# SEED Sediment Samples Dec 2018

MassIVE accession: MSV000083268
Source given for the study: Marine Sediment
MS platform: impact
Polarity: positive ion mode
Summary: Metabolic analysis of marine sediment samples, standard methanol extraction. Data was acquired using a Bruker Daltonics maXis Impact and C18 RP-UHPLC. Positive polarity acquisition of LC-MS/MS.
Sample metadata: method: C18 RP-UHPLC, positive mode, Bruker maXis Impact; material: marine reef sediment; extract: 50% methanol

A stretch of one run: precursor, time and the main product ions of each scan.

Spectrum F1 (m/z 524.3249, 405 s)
109.102: 2, 262.923: 3, 307.262: 5, 308.266: 1, 504.307: 2, 524.324: 100

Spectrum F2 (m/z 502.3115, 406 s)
89.060: 9, 218.100: 6, 307.259: 7, 502.310: 100

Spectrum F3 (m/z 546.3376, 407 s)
307.264: 5, 542.365: 3, 543.380: 8, 544.385: 3, 546.337: 100

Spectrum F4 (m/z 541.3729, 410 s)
216.921: 4, 541.370: 100

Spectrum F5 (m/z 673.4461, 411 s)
158.965: 3, 200.952: 4, 216.923: 3, 226.956: 4, 607.371: 3, 607.876: 3, 673.449: 100

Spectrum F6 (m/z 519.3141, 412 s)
133.083: 1, 227.201: 12, 228.201: 2, 307.264: 1, 516.316: 1, 516.818: 1, 519.314: 100

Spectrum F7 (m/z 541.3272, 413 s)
133.088: 1, 227.200: 10, 228.204: 1, 333.193: 1, 441.236: 1, 475.299: 1, 475.789: 1, 538.315: 1, 541.327: 100

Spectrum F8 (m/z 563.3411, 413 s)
158.964: 3, 220.935: 2, 226.952: 3, 227.199: 5, 463.247: 3, 497.308: 10, 497.804: 8, 505.273: 3, 561.391: 3, 563.340: 100

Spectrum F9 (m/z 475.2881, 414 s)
227.200: 18, 228.202: 3, 473.347: 1, 475.287: 100

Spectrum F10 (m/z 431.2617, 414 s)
89.061: 4, 196.083: 2, 227.200: 54, 228.202: 9, 428.249: 3, 428.756: 3, 431.260: 100

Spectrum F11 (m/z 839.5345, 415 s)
707.456: 1, 839.534: 100

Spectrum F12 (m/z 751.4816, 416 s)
751.482: 100

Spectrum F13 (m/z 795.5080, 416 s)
663.430: 2, 664.429: 1, 795.508: 100

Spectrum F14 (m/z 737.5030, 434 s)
262.923: 2, 264.931: 1, 737.502: 100

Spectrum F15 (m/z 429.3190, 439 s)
90.978: 1, 128.954: 1, 158.965: 1, 226.955: 1, 311.295: 20, 312.297: 6, 429.319: 100

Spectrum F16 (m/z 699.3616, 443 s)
220.931: 4, 226.950: 11, 644.006: 4, 699.361: 100

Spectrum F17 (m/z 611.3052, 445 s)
200.951: 6, 226.954: 2, 336.921: 2, 611.309: 100

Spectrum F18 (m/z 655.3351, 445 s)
90.976: 5, 651.908: 7, 655.335: 100

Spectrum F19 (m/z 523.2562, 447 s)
194.935: 1, 523.255: 100

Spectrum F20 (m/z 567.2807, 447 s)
158.963: 3, 226.955: 11, 567.282: 100

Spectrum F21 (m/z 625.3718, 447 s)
477.987: 4, 540.006: 13, 622.029: 100, 623.032: 29

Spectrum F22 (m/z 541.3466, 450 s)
164.924: 7, 200.954: 12, 541.347: 100

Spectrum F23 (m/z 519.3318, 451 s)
128.952: 4, 519.331: 100

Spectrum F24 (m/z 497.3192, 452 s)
90.977: 3, 128.951: 2, 158.964: 5, 226.953: 3, 497.319: 100

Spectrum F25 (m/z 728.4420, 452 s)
128.954: 5, 226.954: 5, 307.265: 7, 662.900: 4, 728.444: 100

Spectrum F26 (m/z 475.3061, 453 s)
200.953: 2, 244.084: 2, 475.305: 100

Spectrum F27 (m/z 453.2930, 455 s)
103.075: 2, 194.940: 2, 453.293: 100

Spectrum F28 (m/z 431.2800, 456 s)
90.978: 8, 158.964: 4, 431.280: 100

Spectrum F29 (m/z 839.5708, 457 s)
158.964: 1, 216.919: 1, 226.951: 3, 368.886: 1, 837.440: 1, 839.571: 100

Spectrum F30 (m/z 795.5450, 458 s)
794.489: 1, 795.544: 100

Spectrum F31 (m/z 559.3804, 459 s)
158.963: 12, 226.954: 5, 559.380: 100

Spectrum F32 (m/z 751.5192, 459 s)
751.518: 100

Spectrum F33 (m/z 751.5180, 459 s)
216.924: 1, 751.518: 100

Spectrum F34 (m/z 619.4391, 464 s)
269.938: 1, 289.945: 1, 331.954: 1, 351.958: 1, 353.954: 1, 393.970: 2, 413.978: 1, 415.973: 1, 455.988: 2, 457.982: 1, 475.995: 2, 477.990: 3, 540.006: 10, 541.005: 1, 558.017: 3, 619.439: 100

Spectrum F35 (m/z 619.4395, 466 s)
289.941: 5, 290.926: 3, 291.934: 4, 331.954: 8, 351.959: 5, 373.965: 4, 393.971: 13, 413.977: 9, 415.974: 10, 455.987: 11, 457.992: 3, 475.993: 17, 477.988: 29, 540.005: 66, 541.006: 4, 558.017: 20, 619.439: 100

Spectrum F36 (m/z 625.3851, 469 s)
477.990: 5, 540.005: 12, 558.015: 5, 622.029: 100, 623.031: 25

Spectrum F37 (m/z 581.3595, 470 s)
128.954: 2, 200.951: 2, 307.259: 2, 581.357: 100

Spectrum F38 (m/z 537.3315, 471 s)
80.949: 1, 200.952: 4, 262.918: 1, 307.263: 2, 308.268: 1, 537.331: 100

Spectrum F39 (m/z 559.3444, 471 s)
89.061: 3, 158.963: 11, 216.920: 8, 218.918: 5, 220.936: 3, 226.948: 6, 559.344: 100

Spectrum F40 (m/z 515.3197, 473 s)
307.264: 6, 515.319: 100
